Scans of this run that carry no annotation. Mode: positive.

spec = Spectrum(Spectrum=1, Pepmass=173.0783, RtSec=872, msms=[(130.0610, 5), (146.0820, 6), (173.0786, 100)])

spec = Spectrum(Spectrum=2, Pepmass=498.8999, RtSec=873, msms=[(90.9780, 11), (129.9897, 9), (132.9915, 6), (158.9666, 27), (226.9503, 100), (252.8782, 14), (256.9093, 8), (275.1720, 6), (292.1908, 7), (295.8561, 6), (362.9267, 25), (394.9322, 6), (430.9064, 5), (496.7751, 7)])

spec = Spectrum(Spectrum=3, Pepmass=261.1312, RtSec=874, msms=[(80.9439, 12), (119.0505, 15), (130.0639, 11), (164.1023, 10), (180.8708, 11), (206.0029, 16), (232.1339, 12), (259.1156, 6), (259.1612, 5), (261.1284, 100)])

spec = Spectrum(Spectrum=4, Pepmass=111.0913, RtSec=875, msms=[(109.0172, 8), (111.0910, 100)])

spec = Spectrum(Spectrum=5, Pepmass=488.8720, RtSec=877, msms=[(80.9483, 22), (90.9750, 19), (135.0042, 13), (158.9617, 75), (184.8923, 23), (216.9232, 92), (218.9181, 15), (226.9522, 100), (242.8489, 12), (352.9019, 92), (420.8981, 16), (486.3547, 18), (487.2809, 21), (487.3265, 48)])

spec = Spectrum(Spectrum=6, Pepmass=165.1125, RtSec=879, msms=[(83.0597, 35), (107.0612, 18), (121.0744, 6), (121.9710, 10), (123.0535, 7), (124.0864, 77), (125.0800, 10), (147.0908, 16), (148.0867, 24), (149.0755, 11), (165.1095, 100)])

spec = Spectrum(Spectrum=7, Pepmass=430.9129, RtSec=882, msms=[(96.0462, 9), (158.9652, 27), (163.0136, 8), (184.0578, 12), (184.8899, 13), (202.0725, 9), (226.9507, 100), (236.9017, 11), (281.1222, 11), (291.0624, 17), (344.1527, 10), (362.9160, 17), (388.8404, 20), (389.0060, 11)])

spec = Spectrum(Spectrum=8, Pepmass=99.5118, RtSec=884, msms=[(79.0010, 7), (82.0636, 6), (87.9531, 7), (88.0036, 9), (92.9500, 6), (95.1033, 5), (96.0090, 12), (97.0093, 100), (98.0067, 18)])

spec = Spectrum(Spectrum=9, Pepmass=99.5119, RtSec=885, msms=[(74.9377, 7), (87.0025, 8), (88.0036, 32), (96.0084, 4), (97.0091, 100), (98.0086, 6)])

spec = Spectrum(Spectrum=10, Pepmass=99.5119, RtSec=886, msms=[(78.9972, 6), (87.0034, 14), (88.0044, 34), (89.0034, 3), (92.9472, 3), (96.0079, 5), (97.0089, 100), (98.0069, 16)])

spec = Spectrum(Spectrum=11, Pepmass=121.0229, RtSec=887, msms=[(78.9304, 43), (84.9605, 42), (88.0064, 81), (96.9949, 33), (98.9418, 35), (109.0143, 90), (110.0120, 49), (110.9104, 36), (111.0241, 72), (111.9677, 49), (114.9787, 49), (116.9805, 47), (117.9578, 57), (118.9663, 100)])

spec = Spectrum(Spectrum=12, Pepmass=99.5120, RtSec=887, msms=[(78.9996, 6), (87.0041, 27), (88.0041, 31), (89.0011, 5), (96.0091, 31), (97.0089, 100), (98.0076, 11)])

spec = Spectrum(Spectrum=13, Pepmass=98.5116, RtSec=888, msms=[(86.0051, 6), (87.0038, 66), (88.0034, 13), (92.9437, 3), (96.0088, 100), (96.0661, 3), (97.0091, 44)])

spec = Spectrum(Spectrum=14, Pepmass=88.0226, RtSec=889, msms=[(74.9407, 47), (77.9936, 15), (78.9972, 24), (86.0073, 100)])

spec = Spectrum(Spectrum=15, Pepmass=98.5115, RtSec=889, msms=[(85.9974, 3), (87.0039, 87), (88.0038, 4), (88.0243, 8), (90.9466, 5), (95.0126, 11), (96.0095, 100), (97.0105, 30)])

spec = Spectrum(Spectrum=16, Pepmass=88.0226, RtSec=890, msms=[(76.9993, 11), (77.9354, 12), (77.9757, 14), (79.0204, 9), (86.0049, 100)])

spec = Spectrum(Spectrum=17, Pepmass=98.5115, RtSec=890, msms=[(77.9973, 3), (86.0075, 7), (87.0032, 72), (90.9480, 5), (95.0117, 5), (96.0085, 100)])

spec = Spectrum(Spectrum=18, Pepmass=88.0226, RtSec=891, msms=[(77.0019, 11), (77.9986, 30), (81.9996, 9), (85.9364, 6), (86.0050, 100), (88.0227, 10)])

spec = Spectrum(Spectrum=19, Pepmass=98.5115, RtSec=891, msms=[(77.9989, 5), (86.0056, 8), (87.0036, 91), (95.0105, 7), (96.0087, 100)])

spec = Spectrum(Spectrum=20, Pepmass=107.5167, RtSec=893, msms=[(84.0128, 38), (86.0096, 81), (93.0176, 100), (95.0090, 84), (96.0048, 45), (97.9542, 52), (97.9902, 25), (98.0182, 44), (102.0250, 34), (104.0354, 50)])

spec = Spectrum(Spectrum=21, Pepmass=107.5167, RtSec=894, msms=[(86.0031, 70), (87.0036, 38), (87.9258, 41), (90.9472, 36), (93.0195, 52), (94.9575, 29), (95.0129, 26), (96.0076, 100)])

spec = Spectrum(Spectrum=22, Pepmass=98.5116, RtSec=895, msms=[(77.9984, 8), (86.0055, 7), (87.0040, 99), (90.9478, 5), (95.0119, 6), (96.0092, 100)])

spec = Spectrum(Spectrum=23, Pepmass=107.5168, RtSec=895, msms=[(79.0223, 26), (86.0062, 100), (87.0048, 13), (88.9529, 13), (89.9598, 19), (93.0191, 29), (95.0103, 64), (95.0332, 12), (96.0107, 12), (100.9886, 14)])

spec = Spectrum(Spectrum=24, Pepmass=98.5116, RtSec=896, msms=[(77.9993, 4), (86.0052, 7), (87.0037, 100), (90.9464, 4), (95.0122, 4), (96.0086, 76)])

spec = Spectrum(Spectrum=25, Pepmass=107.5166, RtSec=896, msms=[(79.0212, 69), (86.0041, 27), (86.0721, 54), (87.0056, 28), (88.9529, 23), (89.9429, 23), (90.9437, 29), (92.9528, 33), (93.0194, 90), (95.0093, 100), (97.9856, 34), (98.0124, 48), (99.0115, 41)])

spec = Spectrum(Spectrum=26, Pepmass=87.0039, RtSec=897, msms=[(74.9373, 2), (76.9942, 1), (77.9974, 7), (82.9952, 1), (84.0117, 2), (84.9595, 14), (87.0039, 100)])

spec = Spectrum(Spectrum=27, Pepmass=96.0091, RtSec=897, msms=[(77.0028, 7), (77.0356, 5), (77.9991, 7), (83.0387, 8), (86.0063, 45), (87.0042, 100), (90.9487, 8), (96.0093, 66)])

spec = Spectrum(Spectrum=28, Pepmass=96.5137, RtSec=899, msms=[(76.9956, 4), (81.9365, 4), (86.0065, 20), (87.0037, 100), (90.9470, 18), (95.0112, 11)])

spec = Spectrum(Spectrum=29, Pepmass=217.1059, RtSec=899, msms=[(98.9063, 5), (114.9473, 6), (134.9567, 12), (152.9656, 8), (168.9573, 4), (176.0248, 5), (177.0024, 6), (183.9791, 6), (192.0043, 7), (194.9865, 7), (195.0159, 10), (203.9348, 7), (215.0895, 12), (217.1045, 100)])

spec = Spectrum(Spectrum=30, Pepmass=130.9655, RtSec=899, msms=[(78.9942, 14), (88.0034, 16), (89.0035, 10), (89.9389, 16), (90.9047, 22), (90.9470, 66), (100.9436, 15), (106.0101, 22), (108.9580, 21), (113.9627, 100), (114.9727, 24), (118.9681, 14), (128.9482, 11), (130.9678, 10)])

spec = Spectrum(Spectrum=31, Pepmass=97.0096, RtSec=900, msms=[(77.9991, 9), (86.0055, 13), (87.0038, 100), (90.9473, 9), (95.0115, 4)])

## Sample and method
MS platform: maXis
Run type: pooled QC
Study: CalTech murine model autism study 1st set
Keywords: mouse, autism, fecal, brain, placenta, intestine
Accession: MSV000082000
